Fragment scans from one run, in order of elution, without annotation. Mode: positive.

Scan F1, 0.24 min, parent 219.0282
70.063   7
82.997   22
84.043   9
84.079   6
101.007   63
102.008   6
103.005   7
111.004   18
113.007   14
119.018   39
120.018   5
123.003   4
129.002   100
130.003   8
130.088   5
131.000   8
131.017   17
132.023   5
132.100   8
133.033   5
137.027   8
143.017   30
144.019   7
147.013   58
148.014   5
149.010   9
161.030   11
200.126   6

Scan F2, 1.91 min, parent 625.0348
393.972   3
455.986   2
475.993   3
477.989   4
540.006   12
558.016   4
622.029   100
623.032   19

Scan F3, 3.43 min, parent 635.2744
123.043   2
222.111   41
223.115   10
224.115   2
236.128   7
253.151   2
254.084   21
268.102   3
291.171   2
295.107   2
329.156   3
339.136   4
342.187   2
366.190   2
383.127   26
384.131   10
385.128   2
397.135   3
488.225   2
506.232   19
507.240   5
508.230   2
530.233   2
593.255   2
599.387   2
618.255   2
633.248   3
635.274   100

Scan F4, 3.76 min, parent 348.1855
84.080   3
112.110   3
123.043   100
124.047   8
129.137   4
137.058   5
165.053   15
222.112   71
223.115   7
293.186   24
294.187   5

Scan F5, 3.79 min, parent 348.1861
84.079   4
97.065   5
100.075   4
109.062   3
112.111   5
121.093   2
123.043   100
123.080   3
123.117   2
124.044   6
129.134   3
137.059   6
164.071   2
165.055   9
195.111   2
222.112   60
223.115   8
224.119   2
255.113   2
287.107   2
293.186   18
294.185   3

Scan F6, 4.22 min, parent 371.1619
95.085   10
107.085   5
109.063   8
111.080   6
123.041   15
123.080   12
137.096   5
155.070   5
179.019   6
183.056   5
191.069   6
197.114   5
203.112   7
209.076   8
236.037   5
237.106   5
239.095   6
241.099   15
371.159   100

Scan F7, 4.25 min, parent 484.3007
79.053   5
110.069   21
123.037   4
137.056   6
156.078   19
165.048   8
173.127   4
175.029   5
179.065   5
181.084   7
209.079   11
223.093   7
238.111   7
265.105   8
267.119   9
269.138   4
283.113   5
295.115   7
295.148   6
309.137   4
323.144   7
325.162   9
345.146   4
438.296   30
439.295   14
440.313   7
466.284   4
484.301   100

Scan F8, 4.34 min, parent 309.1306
92.048   14
108.043   35
127.048   3
141.052   3
154.060   10
155.067   7
156.010   36
156.075   100
157.078   3
173.057   10
218.022   9
230.080   5
245.103   12

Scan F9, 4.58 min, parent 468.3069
83.059   2
93.070   1
95.059   3
107.084   1
109.100   3
110.070   43
111.074   3
112.086   4
119.085   1
125.096   2
139.110   1
155.104   2
156.076   43
157.079   3
180.102   7
237.111   2
251.123   1
267.117   1
277.216   2
281.134   1
303.167   1
345.145   5
404.288   3
422.301   34
423.304   10
424.315   6
450.298   2
468.307   100

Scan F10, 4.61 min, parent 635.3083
123.042   4
137.057   6
157.016   4
181.082   4
195.099   3
197.075   7
209.076   10
223.093   6
237.108   3
255.119   6
269.141   4
281.136   8
283.111   5
309.132   4
323.145   3
329.153   6
341.151   8
343.131   25
344.141   4
345.149   3
349.194   4
353.161   3
365.195   4
415.194   4
438.197   4
510.224   100
511.228   28
635.309   34

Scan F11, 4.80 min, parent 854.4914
123.041   5
137.055   4
139.007   4
157.018   4
180.071   4
180.103   3
193.083   5
197.080   3
209.075   6
211.099   5
235.093   3
237.108   3
267.122   3
271.116   5
341.153   3
357.153   4
399.188   4
413.191   3
430.331   18
431.151   3
431.195   3
431.338   5
432.332   3
437.197   4
459.225   4
467.243   3
471.229   6
854.491   100

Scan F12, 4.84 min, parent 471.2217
119.085   3
123.039   10
123.079   4
137.055   6
157.058   3
179.066   3
179.105   4
180.100   4
181.081   6
193.082   3
197.076   7
209.077   8
210.079   3
211.062   3
211.095   4
223.096   4
237.111   5
267.116   6
279.118   3
281.139   4
283.114   4
327.137   3
345.145   100
346.148   20
347.154   6
469.236   3
469.294   3
471.216   3

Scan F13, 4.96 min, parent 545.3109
111.081   6
123.040   21
126.090   7
137.059   7
157.017   6
180.100   11
181.081   8
197.077   17
209.078   12
211.095   6
223.094   7
239.128   6
253.137   10
255.114   10
267.121   8
271.142   16
272.150   34
281.138   6
283.112   7
297.158   31
298.166   100
299.171   21
419.228   7
420.229   44
421.233   14
422.243   25
423.250   8
545.311   51

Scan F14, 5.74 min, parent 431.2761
88.019   3
95.084   5
97.064   10
99.041   5
101.057   3
109.063   4
111.079   4
113.057   4
121.100   6
123.040   4
123.078   6
125.059   5
137.095   5
161.094   3
163.069   3
175.028   9
175.109   3
209.074   6
223.095   6
255.208   4
265.102   4
271.152   4
273.220   8
355.265   6
357.278   5
375.182   5
414.336   4
431.277   100

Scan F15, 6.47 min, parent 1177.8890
339.268   6
357.279   100
358.282   27
359.285   3
375.289   18
376.292   5
393.299   2
767.583   3
785.593   14
786.596   8
787.600   2

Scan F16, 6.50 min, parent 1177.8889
339.267   6
357.279   100
358.283   22
359.287   4
375.288   15
376.291   5
393.302   2
767.581   2
785.595   11
786.595   6

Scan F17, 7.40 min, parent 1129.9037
149.131   2
163.147   2
169.121   3
177.163   2
191.178   2
195.136   3
209.152   3
223.170   2
245.225   2
249.184   3
263.200   3
323.273   4
341.283   13
342.286   3
359.294   100
360.297   25
361.299   3

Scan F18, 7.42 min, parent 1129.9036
135.114   3
149.132   3
151.146   2
163.147   4
169.123   3
177.161   3
195.136   3
209.151   3
237.182   3
249.184   5
263.201   3
323.275   5
341.284   15
342.285   3
359.294   100
360.297   29
361.301   3
622.027   2

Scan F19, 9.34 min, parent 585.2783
123.041   11
123.079   5
137.056   7
139.075   6
181.083   11
193.084   4
195.097   6
197.077   5
209.078   9
223.095   5
237.108   6
251.123   5
255.118   8
267.120   5
283.118   5
295.155   5
299.139   100
300.141   27
301.150   7
311.143   5
313.163   5
323.145   7
325.160   6
329.156   11
341.157   8
558.018   6
583.308   4
585.282   4

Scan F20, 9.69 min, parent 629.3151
123.040   66
123.079   37
137.055   45
137.095   25
181.083   54
183.063   40
195.098   40
197.077   48
209.078   32
211.094   24
223.093   37
235.131   24
237.109   44
251.126   25
253.102   31
253.142   25
255.118   57
267.118   27
295.149   26
311.149   45
313.160   54
323.145   27
325.161   28
329.156   100
341.157   42
367.170   25
385.181   30
627.321   25

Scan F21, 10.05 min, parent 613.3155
109.099   31
123.041   99
123.078   80
137.056   51
137.095   36
179.104   36
181.083   86
193.083   32
195.096   58
197.078   66
209.077   44
223.095   37
237.109   70
253.104   36
253.141   41
255.120   47
293.135   30
295.116   33
295.150   30
309.133   39
311.147   38
313.162   44
325.159   31
327.141   37
329.158   100
341.157   49
611.312   31
613.317   35

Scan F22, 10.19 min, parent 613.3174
97.064   35
121.101   33
123.041   100
123.079   46
124.086   29
137.057   58
179.103   42
181.084   80
183.062   50
193.081   38
195.099   69
197.077   48
209.077   39
221.114   33
223.093   33
237.107   49
251.126   27
253.104   46
255.119   64
267.120   29
295.115   32
295.152   33
311.145   35
313.160   40
323.144   41
329.157   71
341.155   49
613.318   38

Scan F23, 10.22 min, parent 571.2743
97.063   33
111.079   24
121.062   31
123.040   100
123.079   51
137.056   48
139.073   26
179.105   31
181.082   87
183.062   56
193.083   47
195.098   51
197.077   52
209.078   69
221.117   28
223.093   36
237.110   35
239.088   23
253.104   23
255.118   46
267.117   31
283.112   25
295.153   33
311.150   30
313.163   43
325.164   28
329.156   79
569.289   33

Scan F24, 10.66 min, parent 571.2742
97.063   33
109.100   32
123.040   100
123.079   65
124.085   56
137.056   56
137.094   35
139.073   27
169.087   28
177.088   29
179.067   24
181.083   78
183.063   40
193.083   27
195.099   62
197.078   50
209.077   44
211.094   27
221.112   23
237.109   31
251.123   23
255.119   41
267.120   31
295.150   24
311.150   24
313.162   55
325.162   30
329.158   67

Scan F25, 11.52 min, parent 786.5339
122.094   4
123.040   5
123.079   7
124.086   100
125.089   11
137.056   7
137.095   6
181.082   6
195.098   5
197.077   4
237.108   5
255.119   9
387.200   7
403.197   4
427.226   5
429.208   4
439.200   5
443.225   5
495.266   32
496.266   9
551.327   48
552.330   17
607.390   44
608.395   19
609.402   6
663.455   39
664.459   15
665.465   6

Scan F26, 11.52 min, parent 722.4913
109.100   5
113.058   3
123.079   8
155.105   3
197.078   4
223.091   4
255.119   4
329.156   6
341.156   3
367.175   3
387.198   3
403.189   3
439.203   14
440.209   3
495.266   100
496.269   28
497.269   6
551.328   100
552.332   45
553.337   8
607.391   92
608.395   44
609.400   9
663.453   70
664.454   27
665.457   6
685.437   16
686.434   5

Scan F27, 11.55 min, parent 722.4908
97.063   2
123.079   3
255.117   2
383.142   2
439.204   14
440.208   4
495.266   87
496.270   29
497.270   4
551.329   100
552.331   35
553.335   8
607.391   86
608.394   39
609.396   8
663.454   61
664.457   30
665.460   5
685.437   17
686.441   4

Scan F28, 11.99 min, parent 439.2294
101.059   17
111.077   10
121.098   10
123.041   31
123.081   26
124.086   100
125.088   12
137.054   19
138.066   10
139.072   13
139.114   10
149.094   12
153.053   17
157.084   10
177.091   10
179.068   10
179.105   17
181.083   17
193.081   9
195.138   9
207.098   20
209.078   26
223.093   13
237.109   17
251.126   14
255.117   10
265.107   12
439.227   20

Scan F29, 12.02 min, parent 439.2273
99.043   12
109.101   22
113.058   11
121.062   11
123.039   20
123.079   27
123.115   14
124.086   100
137.095   18
139.074   15
153.090   11
177.086   14
181.082   21
193.084   16
197.076   10
205.083   9
235.131   16
237.109   11
249.107   10
251.122   10
253.103   9
265.103   16
267.120   19
307.151   17
309.130   9
309.166   11
437.223   16
439.229   14

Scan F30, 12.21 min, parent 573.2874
123.040   56
123.081   18
124.087   22
137.056   36
138.062   18
139.073   17
179.065   16
181.084   62
193.083   17
195.099   42
197.078   42
205.083   15
209.076   26
211.095   14
237.111   40
253.140   15
255.120   55
267.116   17
271.116   15
309.131   14
311.145   14
313.163   37
329.158   100
330.159   20
571.267   22
571.304   28
571.498   29
573.283   25

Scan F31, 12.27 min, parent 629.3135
123.041   31
137.057   30
177.088   15
181.082   41
183.062   15
193.079   17
195.098   23
197.077   26
209.078   25
223.092   21
237.108   28
251.125   10
253.137   10
255.118   40
267.117   16
295.113   12
295.150   21
307.149   10
311.147   15
313.160   34
321.167   11
323.146   18
325.160   24
329.156   100
341.156   25
367.171   10
369.189   13
387.198   13

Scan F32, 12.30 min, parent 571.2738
123.040   82
137.057   43
177.085   22
179.067   19
181.082   54
183.063   21
193.083   19
195.097   19
197.078   28
207.097   18
209.076   36
211.094   28
237.109   31
251.125   19
253.105   26
255.121   38
267.119   25
281.136   23
295.148   17
297.130   19
309.131   18
309.164   23
311.144   27
313.161   32
325.159   19
329.156   100
341.155   21
569.293   19

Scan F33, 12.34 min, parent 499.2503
121.062   20
123.040   100
124.085   25
137.056   35
163.074   34
165.053   25
177.089   26
179.068   23
179.104   32
181.082   56
183.062   22
193.082   24
195.098   40
197.078   26
209.077   45
223.092   32
235.130   27
237.110   59
239.129   21
251.124   27
253.102   20
253.145   24
255.121   57
267.121   23
295.151   52
309.165   21
313.162   23
499.252   28

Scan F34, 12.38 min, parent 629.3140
123.040   45
137.056   33
179.067   15
181.082   38
183.061   20
193.083   16
195.098   20
197.076   38
209.077   25
223.094   15
237.109   25
239.088   16
253.105   16
255.119   47
267.122   15
279.124   14
295.150   15
311.145   29
313.161   30
323.144   29
325.161   29
327.143   18
329.155   100
330.159   14
341.159   24
343.175   16
369.188   21
627.538   15

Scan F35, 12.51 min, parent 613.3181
121.061   21
123.040   56
137.056   40
177.086   18
181.083   39
183.062   33
193.082   29
195.098   34
197.077   47
207.101   25
209.078   34
221.116   25
237.107   31
251.126   17
253.103   32
255.120   39
295.113   21
295.151   32
309.165   25
311.148   33
313.162   37
325.164   25
329.157   100
341.155   44
343.173   24
357.149   18
369.187   23
613.312   19

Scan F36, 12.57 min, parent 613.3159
123.041   53
137.056   35
179.067   38
181.083   51
183.060   35
193.082   32
195.098   32
197.077   48
209.078   61
223.093   34
235.130   20
237.109   44
251.125   24
253.103   29
255.121   51
279.120   22
293.138   22
295.110   19
295.155   26
309.131   34
311.145   24
313.164   55
323.143   35
325.161   25
329.157   100
330.159   24
341.154   34
611.311   22

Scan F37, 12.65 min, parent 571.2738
123.041   98
137.056   50
179.067   32
181.083   57
183.061   30
193.083   36
195.099   19
197.077   42
209.078   37
211.093   23
221.114   20
223.092   31
237.111   48
251.125   24
253.104   21
255.119   68
267.120   31
283.116   20
293.131   19
295.150   30
309.166   29
311.145   18
313.162   34
325.160   32
329.158   100
341.155   20
569.291   21
571.276   18

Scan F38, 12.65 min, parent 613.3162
123.040   79
137.056   58
181.082   79
183.061   26
193.083   35
195.099   40
197.078   72
209.078   43
223.093   40
235.128   23
237.109   74
253.104   23
253.138   26
255.119   63
267.119   28
293.135   31
295.151   33
309.131   31
309.165   28
311.145   69
313.163   78
323.146   34
325.162   25
327.140   24
329.156   100
341.156   34
611.300   29
613.319   32

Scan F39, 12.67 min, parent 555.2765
121.062   20
123.041   100
137.056   27
177.087   25
179.066   20
181.082   74
183.062   29
193.082   29
195.099   35
197.078   36
207.102   19
209.077   47
223.094   38
235.129   28
237.110   52
251.125   32
253.103   25
253.141   19
255.120   44
267.116   18
295.114   30
295.151   37
307.154   21
313.160   20
325.165   19
351.176   21
553.292   26
555.279   27

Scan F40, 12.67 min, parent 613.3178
123.040   98
137.056   65
177.089   26
179.068   24
179.104   26
181.083   70
183.060   33
193.083   36
195.098   36
197.079   45
209.076   65
223.092   32
235.132   31
237.110   49
251.126   25
255.120   52
267.118   26
269.137   28
295.151   33
307.151   27
311.144   36
313.162   67
325.160   33
329.157   100
341.155   43
353.193   24
369.188   24
611.306   29

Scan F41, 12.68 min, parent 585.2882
123.040   75
137.056   35
165.052   27
181.082   46
183.063   37
193.082   22
195.098   35
197.076   57
209.077   79
223.093   41
235.128   21
237.108   30
251.123   20
253.102   17
255.121   33
267.119   37
281.137   18
283.115   20
295.114   16
295.149   26
297.132   18
311.145   25
313.165   35
323.146   26
325.163   24
327.141   32
329.156   100
341.154   47

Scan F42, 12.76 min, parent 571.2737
121.060   26
123.040   61
137.056   57
163.072   20
181.083   49
193.081   27
195.097   53
197.077   57
209.077   45
211.091   22
223.093   32
237.109   27
239.087   22
251.087   19
251.123   36
253.105   19
255.119   51
267.120   39
269.134   18
283.111   21
311.146   24
313.162   39
323.150   20
325.157   23
329.155   100
341.157   20
569.293   32
571.275   21

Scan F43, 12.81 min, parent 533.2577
121.063   16
123.040   100
137.057   56
138.062   21
179.066   39
181.082   45
183.061   38
193.082   22
195.098   45
197.078   84
209.077   24
211.093   32
219.132   17
221.115   16
235.131   20
237.108   36
251.124   26
255.119   71
267.121   20
269.137   21
271.115   38
313.161   24
325.162   19
327.176   16
329.157   19
531.281   22
531.334   22
531.396   44

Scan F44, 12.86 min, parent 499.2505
123.040   100
137.057   39
177.088   25
179.067   28
181.082   72
183.063   25
193.082   33
195.098   41
197.079   42
209.077   41
211.092   19
223.094   47
235.131   31
237.109   41
251.123   40
253.105   23
253.138   22
255.119   83
267.121   22
281.133   20
293.169   20
295.153   34
309.168   21
325.161   21
369.190   23
497.236   24
497.269   24
499.251   33

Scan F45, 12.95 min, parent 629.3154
123.041   45
137.056   36
138.063   13
181.083   42
183.063   15
193.083   17
195.099   21
197.077   18
209.078   38
223.092   16
237.107   25
251.123   19
253.103   15
255.118   39
267.119   17
283.117   13
309.165   13
311.146   25
313.161   30
323.146   24
325.162   24
327.140   16
327.178   15
329.156   100
341.155   24
369.155   14
385.186   16
627.319   15

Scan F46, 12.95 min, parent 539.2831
123.041   100
137.056   30
177.088   31
179.067   38
179.102   29
181.082   55
193.082   31
195.098   47
197.078   32
209.078   51
221.114   41
223.093   25
237.109   51
249.106   28
251.124   35
255.119   32
267.123   28
277.144   21
279.121   21
291.157   24
293.135   27
293.173   29
295.112   27
295.152   50
325.162   22
351.180   29
537.265   37
539.281   24

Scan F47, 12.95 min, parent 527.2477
121.062   21
123.041   100
125.020   27
137.056   37
163.073   34
179.066   28
181.083   41
183.061   31
193.083   36
195.098   47
197.076   65
207.100   29
209.078   92
223.092   50
237.108   53
239.124   22
251.124   30
255.120   38
267.121   44
279.157   28
283.115   44
295.151   24
323.147   31
325.163   38
329.156   36
339.174   22
525.284   33
527.251   23

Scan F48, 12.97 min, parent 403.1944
123.041   56
137.055   14
138.063   14
139.039   7
179.065   12
179.104   12
181.082   26
182.087   8
183.060   23
191.068   7
195.097   11
197.078   47
197.113   18
211.092   24
211.129   6
225.074   9
237.148   8
255.120   100
256.122   8
269.138   9
271.116   21
317.205   7
329.157   19
331.154   8
347.176   7
347.222   7
401.225   9
403.198   24

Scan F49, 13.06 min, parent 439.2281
121.061   25
123.040   100
124.086   21
137.055   22
177.087   33
179.067   51
179.102   24
181.081   44
183.060   20
193.083   55
195.096   22
197.078   32
207.097   27
209.077   58
223.093   23
235.130   32
237.107   37
249.110   26
251.127   23
253.104   21
255.119   24
267.119   27
295.153   24
307.151   26
309.133   20
309.168   20
437.210   28
439.228   55

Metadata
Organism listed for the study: Homo sapiens
MS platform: maXis
Preparation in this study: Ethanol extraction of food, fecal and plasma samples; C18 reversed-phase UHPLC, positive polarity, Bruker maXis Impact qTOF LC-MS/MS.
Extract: ethanol
Method: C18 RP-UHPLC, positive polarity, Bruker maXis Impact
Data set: CIAO C18-LC-MS/MS Positive Polarity
Repository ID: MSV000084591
